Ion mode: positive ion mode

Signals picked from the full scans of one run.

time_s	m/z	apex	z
591	387.205	8.1e0	-
591	101.075	6.1e0	-
592	139.991	2.2e1	-
592	143.964	1.7e1	-
592	100.017	6.1e0	-
593	117.958	1.0e1	-
594	100.510	2.7e1	-
594	111.985	2.6e1	-
594	158.010	1.4e1	-
594	101.509	6.1e0	-
594	115.966	1.9e1	-
594	101.071	7.1e0	-
596	415.228	4.4e1	-
596	241.891	1.6e1	-
596	100.012	6.1e0	-
596	502.280	8.9e0	-
596	165.982	6.1e0	-
597	186.963	4.1e1	-
597	460.285	3.6e1	-
597	236.939	7.1e0	-
597	111.523	1.8e1	-
598	111.982	2.6e1	-
598	258.894	8.1e0	-
599	139.992	2.4e1	-
599	159.965	1.1e1	-
599	165.997	7.1e0	-
600	143.961	2.2e1	-
601	128.954	3.7e1	-
601	149.954	7.1e0	-
602	318.303	1.5e1	-
602	102.010	6.9e0	-
602	135.120	1.1e1	-
602	153.982	7.1e0	-
602	516.301	6.1e0	-
603	100.009	9.1e0	-
603	110.020	3.2e1	-
603	130.008	1.2e1	-
603	253.052	8.1e0	-
604	446.257	2.3e1	-
604	112.966	1.1e1	-
605	111.984	1.7e1	-
605	184.984	1.6e1	-
605	1033.543	1.1e1	-
607	143.964	1.7e1	-
607	337.241	2.6e1	-
607	113.013	1.1e1	-
607	114.973	8.1e0	-
608	111.523	2.2e1	-
608	101.076	8.1e0	-
608	701.354	2.3e1	-
608	112.518	1.0e1	-
609	140.998	9.0e0	-
610	261.224	4.2e1	-
610	660.369	3.7e1	-
610	135.121	2.2e1	-
610	515.322	2.1e1	-
610	573.236	1.0e1	-
610	453.253	8.1e0	-
610	144.982	7.5e0	-
610	1043.530	7.1e0	-
611	677.376	2.8e1	-
611	705.330	2.7e1	2
611	358.168	1.6e1	-
611	406.190	1.4e1	-
611	368.657	1.1e1	-
611	172.002	1.0e1	-
611	258.903	9.3e0	-
611	731.302	5.4e1	-
611	695.411	4.1e1	-
612	728.301	1.4e1	-
612	731.293	5.4e1	-
612	346.300	4.2e1	-
612	355.283	1.2e1	-
612	145.937	1.1e1	-
613	366.646	1.4e1	-
614	498.320	2.9e1	-
614	446.250	1.8e1	-
614	100.010	7.1e0	-
614	101.012	7.1e0	-
615	143.963	1.9e1	-
615	390.324	2.6e1	1
616	732.298	2.2e1	-
616	158.008	1.6e1	-
616	139.991	2.5e1	-
616	111.526	1.5e1	-
616	135.115	1.3e1	-
617	186.961	4.6e1	-
617	111.984	1.7e1	-
617	279.242	1.1e1	-
617	112.522	1.0e1	-
617	367.655	2.3e1	-
617	381.269	1.6e1	-
617	159.965	1.3e1	-
618	347.319	8.1e0	-
618	568.255	8.1e0	-
618	360.328	1.2e1	-
618	297.248	6.1e0	-
619	1032.531	2.1e1	-
619	241.889	1.6e1	-
620	498.310	2.2e1	-
620	113.019	1.3e1	-
620	412.207	1.3e1	-
620	130.013	9.1e0	-
620	117.959	7.1e0	-
621	733.333	9.1e0	-
621	369.155	7.8e0	-
621	492.273	3.4e1	-
622	141.966	4.0e1	-
622	100.513	2.4e1	-
622	337.244	1.7e1	-
622	191.182	1.0e1	-
623	114.974	7.1e0	-
624	165.988	9.1e0	-
625	156.990	1.1e1	-
625	101.509	7.7e0	-
625	625.808	7.1e0	-
625	706.333	2.1e1	-
625	112.519	1.7e1	-
625	569.240	1.6e1	-
625	141.001	9.6e0	-
626	186.963	3.9e1	-
626	143.962	1.6e1	-
626	286.123	1.0e1	-
626	1043.539	1.0e1	-
626	113.019	9.1e0	-
627	706.817	1.9e1	-
627	573.244	1.2e1	-
627	596.291	1.0e1	-
627	287.123	9.1e0	-
627	366.154	4.2e1	-
627	577.288	1.7e1	-
627	135.121	7.1e0	-
628	732.294	3.3e1	-
628	708.409	1.6e1	-
628	368.155	4.4e1	-
628	515.326	4.2e1	-
628	111.984	1.5e1	-
628	1044.522	8.1e0	-
628	176.971	7.1e0	-
629	128.954	4.1e1	-
629	135.118	6.1e0	-
629	241.885	1.8e1	-
629	651.242	7.1e0	-
630	569.244	2.2e1	1
630	111.521	2.2e1	-
630	114.969	7.0e0	-
630	662.373	6.9e0	-
630	705.329	3.6e1	2
630	367.652	3.1e1	-
631	571.250	1.9e1	-
631	154.994	1.6e1	-
631	262.229	1.6e1	-
631	702.366	1.2e1	-
632	660.369	2.2e1	-
633	336.270	1.9e1	-
633	515.327	2.0e1	-
633	412.213	1.2e1	-
634	139.991	2.5e1	-
634	113.018	1.4e1	-
634	390.332	8.1e0	-
635	286.625	1.1e1	-
635	492.278	3.3e1	-
636	112.517	1.0e1	-
636	112.961	1.0e1	-
636	262.226	7.3e0	-
636	100.011	9.1e0	-
637	478.285	1.6e1	-
637	243.217	9.1e0	-
639	700.367	3.0e1	-
639	595.303	1.7e1	-
639	101.068	8.1e0	-
639	130.013	8.1e0	-
639	497.318	1.5e1	-
640	139.988	2.5e1	-
640	243.889	7.1e0	-
641	165.989	7.7e0	-
641	354.278	3.9e1	-
641	731.286	3.1e1	-
641	497.309	1.5e1	-
641	701.360	1.3e1	-
642	733.302	7.2e0	-
642	141.964	5.0e1	-
642	261.223	3.3e1	-
642	184.985	2.4e1	-
643	695.420	2.2e1	-
643	366.162	1.4e1	-
643	452.251	1.3e1	-
644	115.968	2.3e1	-
644	102.131	8.4e0	-
644	286.621	8.1e0	-
644	112.967	1.2e1	-
644	142.991	8.1e0	-
645	114.973	1.4e1	-
645	171.993	1.2e1	-
645	478.285	1.1e1	-
645	241.886	1.4e1	-
646	128.957	3.5e1	-
646	139.994	2.8e1	-
646	366.144	1.1e1	-
646	144.989	8.1e0	-
646	730.294	5.1e1	-
646	477.294	3.0e1	-
646	100.510	3.0e1	-
646	111.986	1.5e1	-
647	577.279	2.6e1	-
647	595.299	2.0e1	-
647	695.407	3.0e1	-
647	184.986	2.1e1	-
647	275.203	8.1e0	-
648	700.364	2.5e1	-
648	577.284	2.5e1	-
648	111.979	1.4e1	-
649	112.521	1.2e1	-
649	141.961	4.4e1	-
649	128.952	3.1e1	-
649	143.963	2.1e1	-
650	111.519	2.1e1	-
650	117.960	8.2e0	-
651	113.017	1.2e1	-
652	158.006	1.4e1	-
652	351.142	1.0e1	-
653	141.000	1.6e1	-
653	154.990	1.5e1	-
653	169.980	1.8e1	-
653	114.970	8.1e0	-
655	278.223	4.2e1	-
655	184.988	2.8e1	-
655	1016.546	2.5e1	-
655	153.982	7.1e0	-
655	186.964	4.1e1	-
656	113.968	5.4e1	-
656	111.982	1.1e1	-
656	236.947	7.0e0	-
657	111.523	3.3e1	-
657	527.244	3.6e1	-
657	112.960	1.0e1	-
657	267.162	7.1e0	-
658	130.970	3.3e1	-
658	1009.514	2.0e1	-
658	528.241	1.5e1	-
658	158.004	1.7e1	-
658	300.984	1.2e1	-
659	259.210	1.8e1	1
659	469.238	4.4e1	-
659	113.964	4.3e1	-
659	140.995	1.4e1	-
660	558.177	3.5e1	-
660	113.018	1.4e1	-
660	467.128	1.2e1	-
661	115.970	1.9e1	-
661	112.964	9.1e0	-
661	186.961	3.6e1	-
661	577.284	1.6e1	-
661	560.165	1.2e1	-
662	506.271	2.8e1	-
663	1046.551	8.5e0	-
663	144.988	7.2e0	-
663	101.511	7.1e0	-
663	145.948	1.3e1	-
663	100.012	8.8e0	-
664	578.288	8.1e0	-
664	982.544	1.6e1	-
665	337.280	4.8e1	-
665	291.204	1.3e1	-
666	480.310	3.0e1	-
666	561.173	1.9e1	-
666	640.166	7.1e0	-
666	130.005	6.1e0	-
666	139.993	3.0e1	-
666	559.168	2.4e1	-
666	453.247	1.1e1	-
666	259.213	1.0e1	-
666	370.167	7.1e0	-
667	1009.500	8.1e0	-
667	110.020	3.8e1	-
667	527.250	3.1e1	-
668	633.195	4.3e1	-
668	452.247	4.3e1	-
668	469.243	3.0e1	-
668	169.984	1.2e1	-
668	101.506	1.2e1	-
668	128.956	3.2e1	-
668	240.099	1.5e1	-
668	548.302	8.4e0	-
669	154.998	1.3e1	-
669	113.968	4.6e1	-
669	635.207	3.9e1	-
669	100.509	2.5e1	-
670	561.284	2.9e1	-
670	494.328	2.0e1	-
670	182.986	1.2e1	-
670	165.989	8.1e0	-
670	223.994	7.1e0	-
670	287.627	1.5e1	-
671	139.990	3.7e1	-
671	596.317	1.5e1	-
671	480.310	2.0e1	-
671	288.635	1.6e1	-
671	140.963	1.0e1	-
672	617.232	7.1e0	-
672	159.967	1.5e1	-
673	637.210	2.2e1	-
673	1036.595	7.1e0	-
673	546.368	3.4e1	-
673	559.190	2.6e1	-
673	240.102	1.4e1	-
673	533.363	1.1e1	-
673	300.978	8.1e0	-
674	114.976	6.1e0	-
675	112.522	1.5e1	-
675	112.963	9.2e0	-
675	263.244	1.2e1	-
675	634.210	1.1e1	-
675	501.269	9.1e0	-
676	354.280	3.9e1	-
676	560.384	3.5e1	-
676	130.969	2.6e1	-
676	412.223	1.6e1	-
677	558.173	4.8e1	-
677	559.181	3.5e1	-
677	538.307	3.0e1	-
677	529.250	2.1e1	-
677	498.313	1.2e1	-
677	452.249	3.0e1	-
677	1009.520	2.8e1	-
678	497.318	3.9e1	-
678	115.968	2.2e1	-
678	302.984	1.6e1	-
678	1025.600	7.1e0	-
678	560.184	1.8e1	-
678	601.261	1.4e1	-
679	984.573	2.0e1	-
679	600.184	1.1e1	-
679	111.984	1.0e1	-
679	533.220	9.1e0	-
679	139.991	3.5e1	-
679	566.225	1.3e1	-
680	982.543	3.9e1	-
680	558.178	3.7e1	-
680	100.014	7.0e0	-
680	1137.424	6.1e0	-
680	489.264	4.4e1	-
680	527.243	3.5e1	-
680	460.288	2.5e1	-
681	633.206	3.4e1	-
681	565.196	7.1e0	-
681	241.884	1.6e1	-
682	453.242	1.3e1	-
683	275.206	2.0e1	-
683	997.660	1.8e1	-
683	489.273	2.9e1	-
683	561.189	2.8e1	-
683	482.325	2.0e1	-
683	240.108	1.2e1	-
684	288.631	2.5e1	-
684	540.772	1.7e1	2
684	539.260	1.2e1	-
684	247.059	7.0e0	-
684	287.634	3.0e1	-
684	581.282	1.7e1	-
684	992.639	1.6e1	-
684	577.220	1.1e1	-
684	701.389	8.1e0	-
685	412.214	4.1e1	-
685	143.961	2.2e1	-
685	562.279	1.8e1	-
685	142.993	8.1e0	-
685	470.265	2.7e1	-
685	560.177	1.7e1	-
685	241.890	1.6e1	-
685	1040.710	1.2e1	-
685	565.206	1.1e1	-
686	141.961	3.1e1	-
686	596.314	1.7e1	-
686	638.199	1.0e1	-
686	580.293	5.2e1	-
686	633.211	3.0e1	-
686	544.786	1.2e1	-
687	635.214	3.9e1	-
687	561.283	2.4e1	-
687	984.552	1.1e1	-
687	155.016	9.4e0	-
687	289.641	7.1e0	-
687	544.301	1.6e1	-
687	539.765	1.4e1	-
688	1051.645	3.2e1	-
688	993.619	1.4e1	-
688	1024.624	1.2e1	-
688	543.781	8.1e0	-
688	580.297	4.8e1	-
688	113.018	1.8e1	-
688	515.325	1.7e1	-
689	497.314	5.2e1	-
689	534.333	1.1e1	-
689	313.032	9.9e0	-
690	568.240	4.3e1	-
690	259.211	2.1e1	-
690	243.214	1.7e1	-
690	538.762	9.1e0	-
690	165.989	8.1e0	-
